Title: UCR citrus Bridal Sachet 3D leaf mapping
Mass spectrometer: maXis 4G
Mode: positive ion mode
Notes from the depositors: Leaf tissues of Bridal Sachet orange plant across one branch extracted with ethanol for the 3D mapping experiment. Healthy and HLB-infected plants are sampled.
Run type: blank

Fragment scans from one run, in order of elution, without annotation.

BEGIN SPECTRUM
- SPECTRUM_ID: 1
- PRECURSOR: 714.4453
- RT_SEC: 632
#m/z  norm. int.
714.445  100
711.501  4
710.503  6
641.340  3
624.784  2
479.247  4
463.249  5
435.215  6
420.780  3
400.946  3
391.177  4
372.716  2
315.177  2
287.148  3
280.157  3
278.225  3
243.122  3
221.140  2
END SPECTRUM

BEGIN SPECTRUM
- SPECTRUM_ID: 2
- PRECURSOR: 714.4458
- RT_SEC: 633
#m/z  norm. int.
714.444  100
711.499  3
710.494  10
642.341  2
479.243  3
463.270  3
419.229  2
375.229  3
322.243  3
315.175  4
301.166  3
287.147  6
243.118  3
216.094  4
200.074  3
134.089  2
133.088  3
92.068  3
END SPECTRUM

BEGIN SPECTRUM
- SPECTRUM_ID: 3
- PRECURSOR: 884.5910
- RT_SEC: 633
#m/z  norm. int.
884.594  100
882.590  10
867.636  10
757.474  12
655.862  8
561.379  8
512.768  8
458.774  8
341.874  10
277.212  10
273.131  9
233.189  19
192.104  10
166.990  7
163.121  8
133.084  22
118.091  8
89.061  12
END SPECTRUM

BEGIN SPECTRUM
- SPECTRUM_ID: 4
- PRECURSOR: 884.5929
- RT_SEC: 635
#m/z  norm. int.
884.595  100
867.552  8
722.553  8
625.396  7
485.284  9
356.873  7
307.888  9
277.213  14
277.051  7
265.118  9
233.192  32
193.084  7
177.106  13
165.091  7
147.055  8
135.078  8
115.053  7
89.059  27
END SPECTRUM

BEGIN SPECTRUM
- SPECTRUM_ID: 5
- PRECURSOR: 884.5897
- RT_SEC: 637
#m/z  norm. int.
867.572  54
656.343  49
490.671  35
485.246  32
315.961  35
299.839  46
234.216  37
233.189  100
209.882  35
193.120  42
176.102  37
163.113  58
150.070  37
147.081  39
133.085  88
121.081  33
115.033  51
89.058  42
END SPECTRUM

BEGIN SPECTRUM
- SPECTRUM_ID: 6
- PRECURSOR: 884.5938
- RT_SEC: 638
#m/z  norm. int.
884.589  100
826.994  10
817.441  8
757.463  8
572.345  7
443.892  7
278.210  8
268.176  9
259.203  15
253.143  9
236.162  8
233.191  20
200.950  7
193.122  10
150.062  8
134.087  15
121.063  9
89.058  9
END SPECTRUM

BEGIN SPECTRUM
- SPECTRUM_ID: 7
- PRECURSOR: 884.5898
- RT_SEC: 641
#m/z  norm. int.
884.588  100
758.488  9
565.800  10
550.987  8
368.963  10
352.795  8
298.807  8
295.059  10
283.169  15
277.215  27
231.043  9
177.118  9
165.089  8
163.084  8
133.084  14
131.075  10
89.058  23
87.044  22
END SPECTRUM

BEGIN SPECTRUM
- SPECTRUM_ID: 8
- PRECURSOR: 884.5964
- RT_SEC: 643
#m/z  norm. int.
884.589  100
868.551  12
795.638  13
785.521  12
551.297  14
378.889  14
321.250  23
318.175  13
277.217  22
234.186  21
233.187  15
179.121  11
176.100  12
171.066  17
163.118  13
155.071  17
133.082  47
87.044  26
END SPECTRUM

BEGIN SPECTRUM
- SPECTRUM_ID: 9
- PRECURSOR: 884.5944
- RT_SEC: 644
#m/z  norm. int.
884.594  100
448.714  7
378.915  4
362.898  6
290.145  5
277.212  9
234.174  6
233.195  9
233.070  5
204.160  6
175.114  4
163.106  5
161.117  5
152.065  6
149.098  10
147.078  5
135.089  5
131.075  5
END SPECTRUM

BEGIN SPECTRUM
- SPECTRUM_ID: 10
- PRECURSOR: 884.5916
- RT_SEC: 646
#m/z  norm. int.
884.594  100
817.442  6
478.816  10
478.788  6
475.670  5
342.191  6
321.275  6
277.211  19
277.085  7
253.142  8
233.193  27
191.106  9
177.129  8
169.077  8
163.112  6
147.082  7
134.090  5
89.058  23
END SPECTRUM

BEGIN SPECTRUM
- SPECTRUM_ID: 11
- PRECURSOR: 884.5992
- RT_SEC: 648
#m/z  norm. int.
884.594  100
817.427  6
666.844  7
348.173  8
322.236  7
288.152  11
277.217  25
275.201  7
233.186  17
233.065  7
209.120  8
188.067  6
177.108  10
175.098  9
168.111  9
141.086  8
133.089  6
121.070  11
END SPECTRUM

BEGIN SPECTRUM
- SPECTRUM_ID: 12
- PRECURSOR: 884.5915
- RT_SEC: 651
#m/z  norm. int.
884.598  100
868.557  17
748.642  7
713.421  7
541.369  9
524.232  8
523.270  8
498.965  7
355.237  9
277.220  17
247.200  8
233.185  10
193.125  8
177.111  6
157.087  8
136.117  7
133.085  23
89.055  10
END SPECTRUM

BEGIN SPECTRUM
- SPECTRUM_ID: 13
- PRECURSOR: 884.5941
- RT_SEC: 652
#m/z  norm. int.
884.590  100
868.574  17
776.414  13
757.485  16
502.356  11
435.237  9
424.888  9
375.200  11
323.188  11
287.146  11
277.217  64
233.184  34
222.018  9
209.123  11
177.113  28
147.088  9
133.083  12
89.063  16
END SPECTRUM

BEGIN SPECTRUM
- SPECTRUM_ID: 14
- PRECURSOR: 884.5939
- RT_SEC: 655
#m/z  norm. int.
884.593  100
868.572  8
757.458  7
713.418  7
584.590  7
521.266  7
498.825  7
277.217  23
277.189  7
240.152  6
233.140  7
231.184  6
229.033  8
207.134  8
177.110  15
133.085  18
133.063  10
117.088  6
END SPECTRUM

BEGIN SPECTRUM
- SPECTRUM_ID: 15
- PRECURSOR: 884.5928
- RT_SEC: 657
#m/z  norm. int.
884.603  100
870.579  5
870.147  8
868.584  7
867.573  11
855.261  5
801.497  5
770.688  5
757.470  4
654.337  4
365.278  6
247.226  5
233.187  10
221.138  5
167.104  4
147.078  9
133.085  10
89.058  9
END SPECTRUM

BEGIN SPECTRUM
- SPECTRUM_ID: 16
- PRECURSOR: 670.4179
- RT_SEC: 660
#m/z  norm. int.
670.418  100
668.104  2
667.479  8
666.467  2
435.220  6
347.162  3
331.156  5
315.182  3
303.139  3
272.146  2
260.117  2
243.122  4
233.187  3
226.975  2
200.104  2
171.062  4
169.080  2
89.058  2
END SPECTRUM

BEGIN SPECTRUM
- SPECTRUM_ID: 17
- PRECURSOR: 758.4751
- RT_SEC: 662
#m/z  norm. int.
758.475  100
754.527  4
685.393  4
507.272  4
419.223  3
361.043  3
315.183  3
262.100  5
245.125  3
243.118  4
225.110  4
215.099  4
188.064  3
177.111  3
171.062  4
155.069  3
147.073  4
133.087  6
END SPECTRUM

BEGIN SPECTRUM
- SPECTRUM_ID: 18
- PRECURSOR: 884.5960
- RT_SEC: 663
#m/z  norm. int.
884.597  100
868.370  6
867.585  13
698.917  6
641.878  6
637.761  7
419.794  8
404.240  9
331.179  5
233.191  14
177.115  13
175.100  14
171.064  10
147.079  10
133.086  13
121.064  8
103.058  6
87.045  6
END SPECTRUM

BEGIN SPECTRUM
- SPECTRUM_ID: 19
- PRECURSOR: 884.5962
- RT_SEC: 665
#m/z  norm. int.
884.592  100
867.590  9
809.463  7
713.441  10
567.368  7
544.661  9
507.274  7
500.150  7
463.225  8
278.214  8
277.216  22
233.192  14
219.080  9
177.110  9
147.080  18
116.083  11
89.069  11
87.035  9
END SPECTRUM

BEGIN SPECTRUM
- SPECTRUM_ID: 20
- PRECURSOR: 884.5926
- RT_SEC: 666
#m/z  norm. int.
884.589  100
748.678  7
722.069  7
713.441  12
463.263  7
425.865  9
321.242  9
277.217  17
271.154  16
254.149  8
233.191  29
231.210  9
207.101  7
190.084  7
177.117  9
165.085  8
133.089  26
121.065  18
END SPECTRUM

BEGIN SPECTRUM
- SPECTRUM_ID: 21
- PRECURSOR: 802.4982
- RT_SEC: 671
#m/z  norm. int.
802.499  100
799.552  11
798.542  12
781.529  4
567.327  3
391.189  4
375.205  4
358.233  4
356.886  3
287.150  5
277.212  3
271.155  4
233.190  4
215.096  5
185.077  5
172.076  3
171.056  4
133.082  5
END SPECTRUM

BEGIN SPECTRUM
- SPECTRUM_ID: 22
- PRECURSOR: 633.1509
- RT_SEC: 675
#m/z  norm. int.
633.148  100
373.101  23
372.100  11
371.100  8
361.026  9
359.030  8
357.068  7
356.064  6
301.064  6
300.068  5
299.078  6
287.009  8
285.016  5
283.052  5
227.040  5
226.043  7
225.044  7
223.064  13
END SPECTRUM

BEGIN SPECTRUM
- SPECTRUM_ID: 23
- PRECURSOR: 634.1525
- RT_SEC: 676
#m/z  norm. int.
634.150  100
376.067  3
375.100  4
374.101  7
373.085  3
372.102  4
362.021  3
358.065  5
357.066  5
356.066  4
301.051  3
299.077  4
287.009  4
285.012  4
228.022  4
227.049  3
225.042  6
224.064  6
END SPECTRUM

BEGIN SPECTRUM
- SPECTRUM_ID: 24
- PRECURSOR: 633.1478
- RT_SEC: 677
#m/z  norm. int.
633.151  100
448.113  6
447.123  9
446.128  4
374.100  7
373.098  24
372.102  16
371.103  19
357.070  16
356.071  4
355.071  6
301.065  4
300.070  5
227.043  5
225.053  15
225.022  4
223.067  12
133.098  5
END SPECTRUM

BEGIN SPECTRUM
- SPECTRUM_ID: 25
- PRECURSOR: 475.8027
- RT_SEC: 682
#m/z  norm. int.
475.800  100
474.252  41
473.327  27
467.300  54
465.315  46
464.794  29
439.198  29
412.229  41
411.727  26
408.752  41
320.177  26
304.682  28
232.127  33
184.103  28
179.111  37
177.113  32
121.066  36
89.053  26
END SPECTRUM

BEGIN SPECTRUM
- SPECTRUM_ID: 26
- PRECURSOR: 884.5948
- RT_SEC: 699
#m/z  norm. int.
884.595  100
867.555  7
756.892  9
713.442  13
542.970  7
517.524  8
452.796  7
423.283  7
391.202  8
277.217  24
277.184  7
275.249  7
233.185  37
219.108  8
175.096  14
168.027  10
133.089  9
89.057  19
END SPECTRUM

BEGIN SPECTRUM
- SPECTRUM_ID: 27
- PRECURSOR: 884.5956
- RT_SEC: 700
#m/z  norm. int.
884.587  100
882.573  5
868.579  9
867.560  10
713.444  20
463.250  9
277.213  19
255.168  5
247.156  5
245.102  6
237.149  7
233.185  5
217.159  6
165.086  8
161.093  6
147.078  5
133.087  7
89.059  15
END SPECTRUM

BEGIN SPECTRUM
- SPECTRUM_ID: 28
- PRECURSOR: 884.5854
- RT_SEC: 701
#m/z  norm. int.
884.594  100
816.380  5
757.465  5
714.441  9
713.444  19
507.268  5
277.214  37
233.183  17
191.107  17
179.105  6
177.110  16
165.098  5
164.118  5
147.078  5
133.086  23
91.056  6
89.058  22
88.043  5
END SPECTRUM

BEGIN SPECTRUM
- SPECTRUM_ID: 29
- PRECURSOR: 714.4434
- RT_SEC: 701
#m/z  norm. int.
714.448  100
711.508  4
710.493  2
641.346  3
508.270  2
479.241  4
463.245  2
435.220  4
419.230  2
391.192  2
375.195  4
287.144  3
278.213  2
243.120  4
215.090  2
200.103  2
199.091  4
89.059  2
END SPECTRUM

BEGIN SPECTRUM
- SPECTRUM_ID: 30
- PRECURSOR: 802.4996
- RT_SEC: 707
#m/z  norm. int.
802.499  100
799.527  4
798.542  10
798.493  5
781.499  4
551.294  4
375.193  7
322.249  5
315.178  3
273.130  3
271.160  4
243.124  6
235.199  6
225.150  4
185.080  5
183.100  5
172.077  5
89.086  4
END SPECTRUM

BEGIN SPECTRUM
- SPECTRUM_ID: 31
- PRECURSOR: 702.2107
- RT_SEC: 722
#m/z  norm. int.
445.118  43
429.087  23
372.099  16
371.099  100
360.028  18
359.026  16
356.068  20
355.070  57
300.061  16
299.062  77
285.009  54
283.036  24
266.994  15
226.041  13
225.042  49
224.060  12
223.065  43
207.034  16
END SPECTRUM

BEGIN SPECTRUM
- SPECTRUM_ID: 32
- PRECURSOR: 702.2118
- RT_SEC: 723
#m/z  norm. int.
446.118  25
445.116  51
429.090  42
373.096  41
371.103  100
359.027  38
356.067  23
355.070  95
299.060  83
297.087  20
285.008  60
283.032  18
266.995  24
227.021  15
225.042  67
223.064  42
167.054  18
149.049  17
END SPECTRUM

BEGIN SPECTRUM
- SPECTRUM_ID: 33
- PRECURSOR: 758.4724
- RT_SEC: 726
#m/z  norm. int.
758.473  100
756.537  3
756.186  3
755.516  3
755.042  3
754.522  7
685.379  3
685.330  2
525.347  2
523.277  3
508.275  2
507.276  4
479.226  3
419.221  2
391.189  3
375.194  2
345.189  4
183.097  4
END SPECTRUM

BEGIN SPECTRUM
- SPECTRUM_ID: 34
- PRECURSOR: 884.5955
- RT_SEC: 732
#m/z  norm. int.
884.591  100
777.652  6
715.464  5
713.442  18
435.216  5
297.160  4
277.213  22
259.202  5
234.191  5
233.190  8
231.179  5
209.115  8
177.110  8
161.136  4
137.112  5
134.085  5
133.085  6
89.059  16
END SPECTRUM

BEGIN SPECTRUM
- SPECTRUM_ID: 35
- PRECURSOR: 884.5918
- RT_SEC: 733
#m/z  norm. int.
884.596  100
868.561  7
817.586  6
755.465  6
714.454  18
713.447  25
683.412  6
558.313  6
277.216  17
233.192  21
231.163  5
221.141  9
191.110  7
178.115  6
175.090  6
159.104  5
147.079  5
133.084  29
END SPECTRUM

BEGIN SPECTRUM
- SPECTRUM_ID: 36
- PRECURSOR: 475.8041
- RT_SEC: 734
#m/z  norm. int.
475.811  51
473.304  50
467.793  100
467.287  42
465.313  57
464.813  90
459.277  57
411.228  81
409.259  79
408.755  67
407.206  78
346.086  40
277.212  61
254.135  58
232.133  82
171.014  57
133.085  64
89.062  99
END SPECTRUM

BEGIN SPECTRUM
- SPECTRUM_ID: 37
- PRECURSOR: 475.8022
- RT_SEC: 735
#m/z  norm. int.
473.334  57
468.288  47
467.790  65
467.297  53
464.816  74
463.364  44
460.298  46
420.230  100
411.229  94
390.225  56
368.265  49
321.256  47
298.161  57
248.136  59
233.189  100
210.109  47
189.110  56
188.098  50
END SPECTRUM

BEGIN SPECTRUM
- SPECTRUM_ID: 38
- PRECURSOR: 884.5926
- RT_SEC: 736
#m/z  norm. int.
884.590  100
867.579  10
801.496  7
714.440  8
713.441  21
277.217  22
275.231  10
234.196  8
233.192  23
177.113  12
134.087  10
133.084  46
132.073  8
131.068  7
117.065  8
107.071  10
89.057  33
87.044  8
END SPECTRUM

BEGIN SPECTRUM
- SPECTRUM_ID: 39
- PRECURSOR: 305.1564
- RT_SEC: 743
#m/z  norm. int.
305.157  100
303.172  10
303.145  6
262.832  5
235.864  5
222.047  4
END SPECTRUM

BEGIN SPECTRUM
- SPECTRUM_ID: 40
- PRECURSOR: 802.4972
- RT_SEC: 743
#m/z  norm. int.
802.498  100
799.544  5
798.544  5
730.385  3
729.402  8
567.299  4
479.242  3
463.260  3
419.216  3
391.185  3
376.199  4
331.182  3
320.151  3
306.127  3
243.123  5
215.086  4
199.098  3
171.061  3
END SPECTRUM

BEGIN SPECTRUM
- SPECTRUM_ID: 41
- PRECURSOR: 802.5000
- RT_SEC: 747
#m/z  norm. int.
802.499  100
799.540  4
798.556  10
730.419  3
729.393  4
551.306  3
507.318  3
479.252  5
463.247  5
287.155  4
271.152  5
257.139  3
243.118  2
227.126  3
216.096  4
171.071  3
135.080  3
89.058  3
END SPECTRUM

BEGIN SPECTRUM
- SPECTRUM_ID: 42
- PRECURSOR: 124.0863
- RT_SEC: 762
#m/z  norm. int.
124.085  100
124.040  12
123.963  24
123.102  8
123.087  4
END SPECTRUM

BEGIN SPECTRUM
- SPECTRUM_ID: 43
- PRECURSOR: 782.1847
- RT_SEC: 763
#m/z  norm. int.
782.186  100
780.517  16
713.448  23
447.121  20
373.097  26
372.100  25
371.097  36
361.027  26
360.024  19
357.068  25
355.069  52
301.061  27
300.061  32
299.062  44
297.081  19
287.007  18
285.011  34
225.043  31
END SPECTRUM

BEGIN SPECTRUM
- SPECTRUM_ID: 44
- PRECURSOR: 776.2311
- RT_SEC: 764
#m/z  norm. int.
773.438  20
503.105  23
445.121  38
429.085  24
373.095  26
372.104  30
371.102  84
359.024  43
356.068  27
355.068  81
300.060  23
299.061  100
297.082  25
285.008  80
266.999  28
225.041  47
223.064  41
167.056  20
END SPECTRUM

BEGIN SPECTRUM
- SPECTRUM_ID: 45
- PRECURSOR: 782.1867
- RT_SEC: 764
#m/z  norm. int.
782.184  100
448.118  10
447.112  10
431.094  12
374.094  13
373.100  28
372.110  20
371.099  22
361.029  15
357.070  37
356.065  17
355.063  22
301.058  15
300.065  17
299.062  15
285.011  22
225.041  26
223.064  12
END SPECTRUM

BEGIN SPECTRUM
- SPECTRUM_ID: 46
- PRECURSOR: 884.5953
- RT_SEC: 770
#m/z  norm. int.
884.589  100
716.462  9
714.534  8
714.451  26
713.444  81
670.403  8
278.219  9
277.219  45
233.185  14
184.891  9
177.110  12
165.088  8
158.957  8
135.076  10
133.087  37
113.057  13
89.063  18
87.043  11
END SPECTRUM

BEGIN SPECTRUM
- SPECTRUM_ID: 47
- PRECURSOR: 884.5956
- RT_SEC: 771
#m/z  norm. int.
884.596  100
867.581  12
717.456  6
715.440  12
714.450  6
713.444  56
713.344  6
411.233  6
384.739  6
353.165  6
278.215  7
259.204  10
234.201  10
233.190  15
177.117  7
133.084  18
89.057  8
87.042  7
END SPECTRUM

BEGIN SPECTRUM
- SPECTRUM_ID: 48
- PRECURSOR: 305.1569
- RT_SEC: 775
#m/z  norm. int.
305.156  100
303.133  8
287.148  6
246.098  5
212.239  4
87.044  7
82.944  6
END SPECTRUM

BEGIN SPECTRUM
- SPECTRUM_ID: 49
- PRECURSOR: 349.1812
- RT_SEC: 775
#m/z  norm. int.
349.181  100
347.163  5
244.883  5
190.900  5
END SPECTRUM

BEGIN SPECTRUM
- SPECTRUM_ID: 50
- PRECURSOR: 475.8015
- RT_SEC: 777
#m/z  norm. int.
473.326  48
467.298  100
465.308  88
464.805  54
451.254  40
411.229  99
363.179  66
265.166  45
254.140  46
233.183  53
232.132  76
224.135  43
221.134  44
212.135  42
166.091  69
163.111  41
140.068  36
133.083  51
END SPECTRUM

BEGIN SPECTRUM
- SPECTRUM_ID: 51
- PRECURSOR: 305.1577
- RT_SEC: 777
#m/z  norm. int.
305.154  100
303.148  13
212.257  5
203.031  5
91.039  4
END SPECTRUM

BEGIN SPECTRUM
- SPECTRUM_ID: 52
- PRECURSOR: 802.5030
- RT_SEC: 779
#m/z  norm. int.
802.500  100
799.560  3
798.551  13
729.397  4
670.448  2
568.283  2
567.291  4
463.250  3
391.190  3
375.202  3
332.176  3
311.291  2
287.150  7
243.116  3
232.091  3
215.141  3
199.092  6
186.121  3
END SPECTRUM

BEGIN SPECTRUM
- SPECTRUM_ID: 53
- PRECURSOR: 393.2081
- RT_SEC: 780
#m/z  norm. int.
393.214  100
391.192  16
251.053  8
226.068  7
225.978  7
194.978  5
90.974  8
END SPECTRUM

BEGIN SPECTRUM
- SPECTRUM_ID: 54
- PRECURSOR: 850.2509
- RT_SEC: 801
#m/z  norm. int.
847.535  26
846.525  100
445.115  29
429.085  24
372.105  17
371.101  69
359.027  27
356.071  29
355.069  78
300.063  22
299.061  69
297.082  15
286.010  15
285.010  36
281.051  25
266.998  23
225.041  44
223.065  20
END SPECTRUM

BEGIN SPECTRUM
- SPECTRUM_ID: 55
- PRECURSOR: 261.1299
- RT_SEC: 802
#m/z  norm. int.
261.131  100
259.117  6
83.006  10
END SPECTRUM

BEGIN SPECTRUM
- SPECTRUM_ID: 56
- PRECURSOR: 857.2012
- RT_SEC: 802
#m/z  norm. int.
857.209  72
855.206  100
447.113  15
446.112  10
445.113  10
375.101  10
374.091  14
373.093  25
372.098  24
371.102  12
358.072  19
357.068  13
356.070  12
301.053  10
300.060  10
299.060  13
287.008  13
285.012  24
END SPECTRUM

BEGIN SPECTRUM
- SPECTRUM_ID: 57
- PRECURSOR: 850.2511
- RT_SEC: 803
#m/z  norm. int.
847.536  58
846.526  100
713.443  22
445.120  38
435.213  17
429.081  17
373.105  17
372.102  24
371.100  64
359.029  21
357.069  19
356.075  23
355.069  57
299.059  46
285.007  41
281.053  24
266.994  17
225.044  22
END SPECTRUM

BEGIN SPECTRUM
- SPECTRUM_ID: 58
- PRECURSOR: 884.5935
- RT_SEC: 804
#m/z  norm. int.
884.594  100
867.588  10
716.454  11
715.457  10
714.443  38
713.446  100
581.359  11
485.294  9
347.161  9
278.219  11
277.215  15
243.118  10
233.190  12
149.094  11
147.080  10
133.085  38
89.058  28
87.047  9
END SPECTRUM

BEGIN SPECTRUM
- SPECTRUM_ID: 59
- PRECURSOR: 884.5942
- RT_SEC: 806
#m/z  norm. int.
884.594  100
752.997  6
715.465  9
714.445  53
713.443  100
669.440  7
591.407  6
581.353  6
361.234  5
278.220  7
277.218  16
259.122  7
234.192  7
233.192  22
149.095  6
133.085  21
121.062  6
89.059  24
END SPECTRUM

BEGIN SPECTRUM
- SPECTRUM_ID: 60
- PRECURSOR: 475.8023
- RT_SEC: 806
#m/z  norm. int.
473.344  29
467.292  66
464.813  71
459.286  100
451.234  29
410.268  30
408.204  25
389.772  25
301.711  25
298.182  40
292.161  30
277.218  51
216.103  24
147.078  25
133.086  42
121.067  26
119.091  29
87.043  33
END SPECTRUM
